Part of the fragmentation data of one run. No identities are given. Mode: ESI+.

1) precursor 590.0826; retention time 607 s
strong (>30%): 117.095 389.255 447.296 587.551 588.556
medium (5-30%): 108.091 157.125 175.136 215.151 233.180 331.216 375.233 409.268 429.286 433.278 448.299 467.315 467.816 505.332 563.379 587.400 587.462 587.636 588.407

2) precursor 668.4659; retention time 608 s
strong (>30%): 89.065 115.080 117.096 157.129 175.137 331.212 380.249 389.253 409.270 410.262 439.281 447.294 449.272 468.303 505.337 563.375 621.420

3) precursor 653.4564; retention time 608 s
strong (>30%): 87.049 108.091 117.096 157.127 175.136 186.126 233.179 313.200 389.252 405.250 446.288 446.791 447.294 504.333 505.335 563.376 579.372 621.416 637.420 651.940

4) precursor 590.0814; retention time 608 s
strong (>30%): 117.095 389.251 447.295 563.378 587.551 588.551
medium (5-30%): 175.135 313.202 380.253 505.338 587.408 587.635 588.410

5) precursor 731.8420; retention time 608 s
strong (>30%): 99.084 108.091 115.079 117.096 133.090 144.082 157.128 175.138 177.116 233.177 389.249 403.250 432.276 447.291 477.310 505.332 519.336 535.342 563.368 625.382 653.446 665.448 677.440 677.757 679.457 725.467

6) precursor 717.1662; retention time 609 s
strong (>30%): 87.048 89.066 99.086 117.094 133.090 157.109 157.127 175.139 197.118 233.178 333.192 424.274 431.281 447.290 463.286 482.307 497.324 637.414 651.431 663.101 668.117 668.455 674.202 674.465 695.451 714.134 714.472 715.457

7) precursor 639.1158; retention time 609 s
strong (>30%): 87.050 99.085 108.091 115.080 117.095 137.111 157.127 175.137 186.127 233.178 347.208 371.246 380.249 389.253 395.255 405.253 419.264 424.279 447.296 477.305 505.339 563.376 593.385 621.420 635.420 635.670 635.924 637.424

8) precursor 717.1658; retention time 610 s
strong (>30%): 89.065 99.084 115.080 117.095 133.089 157.127 175.135 177.115 233.179 388.245 391.233 402.254 439.283 447.296 468.297 477.297 483.310 505.331 651.428 653.418 653.771 668.127 668.451 673.960 674.460 711.453

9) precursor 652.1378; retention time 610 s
strong (>30%): 117.095 175.139 233.179 313.203 331.211 347.207 380.249 389.253 405.247 417.263 446.286 446.789 447.296 463.292 475.305 505.335 563.379 621.416 637.407 648.768 649.103

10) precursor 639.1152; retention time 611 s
strong (>30%): 87.049 99.086 115.080 117.095 157.127 175.137 233.179 380.250 389.254 395.253 409.264 419.263 424.273 447.296 505.337 563.382 621.420 635.671 637.425

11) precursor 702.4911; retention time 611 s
strong (>30%): 87.049 115.079 117.096 133.089 157.128 175.138 233.175 419.264 424.277 447.293 449.274 453.297 463.285 475.300 477.303 482.315 505.334 652.436 653.782 682.697 695.450 698.977 699.468 699.728 699.815 699.975 700.219 700.460

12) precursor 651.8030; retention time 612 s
strong (>30%): 648.096 648.431 648.767 649.100 649.432
medium (5-30%): 99.087 115.079 117.095 133.090 157.108 175.138 388.245 389.254 405.244 409.268 417.266 417.767 446.289 447.298 475.305 504.328 505.336 563.379 621.417 637.416 649.682 649.767 649.930

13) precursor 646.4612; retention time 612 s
strong (>30%): 117.095 175.138 380.249 388.246 389.249 405.245 409.271 417.267 438.292 446.291 447.295 448.298 463.286 475.308 503.319 505.332 563.374 621.422 644.427
medium (5-30%): 115.081 133.091 371.241 388.747 417.770 496.331 562.365 624.429 643.759

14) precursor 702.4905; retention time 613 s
strong (>30%): 81.036 87.049 99.085 115.078 117.096 133.091 157.127 175.137 233.179 377.219 389.255 402.260 405.254 431.281 433.280 435.257 447.293 490.315 651.423 699.474 699.724 699.977 700.225 700.463

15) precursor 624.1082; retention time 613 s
strong (>30%): 622.029
medium (5-30%): 540.007

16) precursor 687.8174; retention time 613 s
strong (>30%): 684.962 685.215 685.462 685.713
medium (5-30%): 89.066 108.092 115.079 117.094 132.106 157.110 157.123 175.138 233.179 389.250 395.248 405.247 447.295 477.299 482.312 505.339 563.378 593.389 651.429 668.453 681.442 684.790 685.965 686.215

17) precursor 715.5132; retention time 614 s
strong (>30%): 447.293 711.808 712.139 712.475 712.813
medium (5-30%): 108.089 117.096 133.090 157.127 175.138 177.119 331.211 363.201 389.256 396.244 409.272 425.266 454.289 483.308 483.806 505.333 512.324 563.376 621.419 679.465 687.469 711.462 713.145

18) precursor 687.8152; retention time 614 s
strong (>30%): 117.095 684.962 685.211 685.463 685.718
medium (5-30%): 87.050 99.084 115.080 133.088 157.127 175.137 233.179 361.220 380.248 389.255 419.262 447.295 453.286 475.303 505.336 511.339 593.388 621.426 651.427 668.448 679.459 681.440 685.967

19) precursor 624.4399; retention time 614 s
strong (>30%): 622.030
medium (5-30%): 540.006 621.419

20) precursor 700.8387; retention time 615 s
strong (>30%): 697.131 697.466 697.799 698.135
medium (5-30%): 117.094 133.089 151.089 157.126 175.136 186.127 233.179 374.229 377.222 389.250 403.250 409.268 432.271 447.296 461.295 505.337 519.328 563.374 621.412 667.430 679.460 698.470

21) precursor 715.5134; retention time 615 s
strong (>30%): 711.807 712.142 712.476
medium (5-30%): 117.096 157.125 175.137 186.131 313.201 331.209 389.254 409.269 425.265 438.290 447.295 454.287 483.304 483.807 505.337 512.331 541.353 541.850 563.379 621.418 679.468 687.789 711.440 712.811 713.147

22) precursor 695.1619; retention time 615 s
strong (>30%): 89.064 115.080 117.095 133.091 151.091 157.106 157.128 175.138 313.200 371.247 380.249 389.253 403.252 409.268 432.275 432.772 433.277 447.291 461.290 490.312 519.335 548.358 638.773 639.101 639.436 673.120 693.130 693.458

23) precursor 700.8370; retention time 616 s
strong (>30%): 117.096 697.130 697.466 697.800 698.134
medium (5-30%): 115.080 151.090 175.137 389.252 403.252 409.268 432.272 435.256 447.294 461.293 467.313 490.311 505.335 519.337 563.379 609.386 621.420 679.461 698.474

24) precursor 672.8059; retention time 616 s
strong (>30%): 87.049 99.087 108.091 115.081 117.095 133.091 157.124 175.137 186.127 233.178 313.203 389.254 405.246 409.269 446.286 447.294 475.312 496.330 505.340 563.378 621.423 653.774 669.128 669.450

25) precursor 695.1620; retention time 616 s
strong (>30%): 99.085 117.095 151.088 175.136 233.178 374.230 389.254 403.251 409.267 432.278 432.777 438.789 439.276 447.297 461.294 467.312 490.310 505.337 519.333 621.426 639.096 672.791 673.124 673.456 679.459 692.794 693.128 693.455

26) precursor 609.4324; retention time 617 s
strong (>30%): 87.049 108.090 115.079 117.094 157.126 175.137 224.173 233.181 313.195 389.255 409.267 438.295 447.294 467.308 496.334 505.334 563.379 564.383 606.389 607.393
medium (5-30%): 137.113 255.159 491.319

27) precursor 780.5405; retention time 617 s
strong (>30%): 99.086 157.128 233.177 563.373 693.989 702.141 702.474 702.813 764.189 764.528 764.865 765.507 778.036 778.868
medium (5-30%): 117.095 175.136 389.252 409.261 431.280 447.299 621.421 679.465 726.485 751.163 751.509 765.846 766.185 778.529

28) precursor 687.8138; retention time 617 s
strong (>30%): 87.050 99.085 117.095 389.252 409.269 410.258 438.288 439.277 447.293 468.304 497.317 505.340 555.359 563.376 621.418 679.459 681.441 684.960 685.211 685.461 685.712

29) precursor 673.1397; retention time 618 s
strong (>30%): 115.080 117.095 157.125 175.136 389.252 447.291 475.312 563.373 671.443
medium (5-30%): 108.090 438.286 438.795 445.279 446.291 453.296 491.322 504.332 505.336 525.345 621.422 670.452

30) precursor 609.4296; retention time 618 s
strong (>30%): 99.086 108.091 117.094 157.127 175.136 313.201 380.248 389.253 409.270 438.287 447.294 448.299 467.311 496.338 505.337 506.345 563.377

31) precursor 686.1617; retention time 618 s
strong (>30%): 447.297 505.336 563.376 682.454 682.792 683.123 683.457
medium (5-30%): 117.095 157.126 175.135 186.130 233.178 389.254 391.231 409.272 410.259 438.290 439.281 468.301 497.321 621.419 679.462 681.444 682.692 683.798

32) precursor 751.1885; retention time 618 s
strong (>30%): 81.035 99.086 117.095 157.128 175.137 233.180 424.281 447.293 505.342 621.418 696.794 702.136 702.475 708.219 710.479 731.495
medium (5-30%): 87.049 89.065 115.080 511.337 667.430 672.793 673.129 687.796 697.134 702.809 710.977 739.480

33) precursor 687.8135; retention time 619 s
strong (>30%): 117.095 175.136 381.239 389.255 391.229 409.267 410.261 447.298 467.314 468.299 497.323 505.341 526.850 563.383 621.418 672.785 679.458 684.961 685.211 685.460 685.709 685.962

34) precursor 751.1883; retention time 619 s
strong (>30%): 115.079 117.095 157.127 175.136 186.130 233.179 361.220 389.256 395.254 402.260 425.269 446.289 461.299 505.334 526.334 621.415 672.781 673.129 688.145 696.809 697.131 697.460 702.140 702.469 710.740 710.979 711.958 731.485

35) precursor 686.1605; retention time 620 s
strong (>30%): 682.454 682.791 683.124 683.456
medium (5-30%): 117.096 133.091 157.127 380.248 381.239 389.252 391.235 409.266 439.286 447.292 467.313 468.298 497.320 505.333 555.367 563.379 621.417 679.460 682.955 683.792

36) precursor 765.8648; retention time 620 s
strong (>30%): 764.194

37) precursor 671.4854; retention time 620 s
strong (>30%): 99.085 117.095 175.136 233.178 371.242 380.248 388.246 389.254 409.271 417.266 446.289 447.296 467.311 475.312 496.332 505.336 521.336 563.377 621.423 637.414 668.110 668.448 668.781

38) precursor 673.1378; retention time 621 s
strong (>30%): 99.086 117.097 389.254 409.268 417.267 446.288 447.295 504.328 505.336 563.377 621.418 671.439

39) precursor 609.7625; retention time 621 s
strong (>30%): 117.095 175.137 389.253 438.290 447.295 467.310 505.338 563.377

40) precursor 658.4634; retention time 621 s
strong (>30%): 81.036 99.085 108.091 115.081 117.095 157.127 175.137 186.129 233.181 313.202 361.226 371.245 380.249 389.254 395.253 409.271 419.261 424.276 424.782 438.290 447.293 453.298 477.306 505.334 563.379 621.420 651.426

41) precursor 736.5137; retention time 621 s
strong (>30%): 87.049 99.083 117.097 133.090 175.137 468.301 687.466 687.802 697.215 732.746 732.990 733.238 733.492
medium (5-30%): 115.082 177.119 233.173 453.300 461.295 475.310 483.304 651.431 658.116 682.449 688.139 721.484 732.841 733.807

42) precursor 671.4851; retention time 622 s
strong (>30%): 117.095 175.137 388.248 389.254 405.249 417.265 438.287 447.293 463.288 467.309 475.310 504.329 505.337 563.376 621.418 667.787 668.117 668.450
medium (5-30%): 331.212 347.206 446.793 475.810 525.350 668.790

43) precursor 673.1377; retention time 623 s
strong (>30%): 117.096 388.245 389.255 405.249 409.270 417.267 446.287 447.294 467.312 475.309 505.334 563.376 621.419 658.110 671.438

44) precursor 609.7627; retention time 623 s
strong (>30%): 175.136 380.248 389.253 409.269 438.291 447.295 505.339 563.375

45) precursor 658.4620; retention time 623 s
strong (>30%): 117.095 175.137 366.235 389.254 419.263 438.294 447.295 453.297 477.304 482.314 505.332 511.338 563.375 621.419 651.427

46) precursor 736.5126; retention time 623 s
strong (>30%): 87.049 99.083 117.094 133.091 173.103 175.138 389.253 431.280 447.293 490.316 496.334 505.337 563.382 621.421 732.745 732.992 733.249

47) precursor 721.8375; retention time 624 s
strong (>30%): 99.086 117.095 157.126 175.138 215.152 405.251 417.268 417.766 446.285 447.297 453.297 475.311 505.334 511.337 563.376 673.125 702.475 719.173 719.476

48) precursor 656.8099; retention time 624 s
strong (>30%): 117.095 157.108 157.127 175.137 313.203 331.209 361.225 366.238 380.245 389.255 395.251 409.268 419.264 424.272 438.289 447.295 453.296 477.304 482.318 505.337 511.331 563.379 621.420 651.432 653.441 653.781

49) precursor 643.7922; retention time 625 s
strong (>30%): 640.940 641.190 641.436
medium (5-30%): 81.037 99.087 108.090 115.080 117.094 157.106 157.127 166.133 175.136 233.178 313.205 375.241 389.253 438.287 447.293 489.319 505.342 549.364 563.379 607.404 621.424 624.421 641.684 641.937 642.188

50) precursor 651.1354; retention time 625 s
strong (>30%): 117.096 175.136 361.225 380.250 389.257 395.250 409.272 419.262 424.276 424.775 431.282 438.292 447.296 453.295 453.796 482.317 505.333 511.333 649.424
medium (5-30%): 157.127 186.127 233.178 313.202 331.212 351.230 366.231 467.811 477.301

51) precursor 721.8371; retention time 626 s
strong (>30%): 117.095 133.091 157.125 175.137 389.252 409.270 410.262 447.296 461.294 491.323 505.334 519.333 563.377 621.414 667.423 719.482

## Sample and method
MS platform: impact
Preparation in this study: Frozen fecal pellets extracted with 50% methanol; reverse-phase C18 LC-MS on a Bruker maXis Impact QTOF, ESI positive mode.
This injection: run type: pooled QC; method: LC-MS C18 positive ESI, maXis Impact
Repository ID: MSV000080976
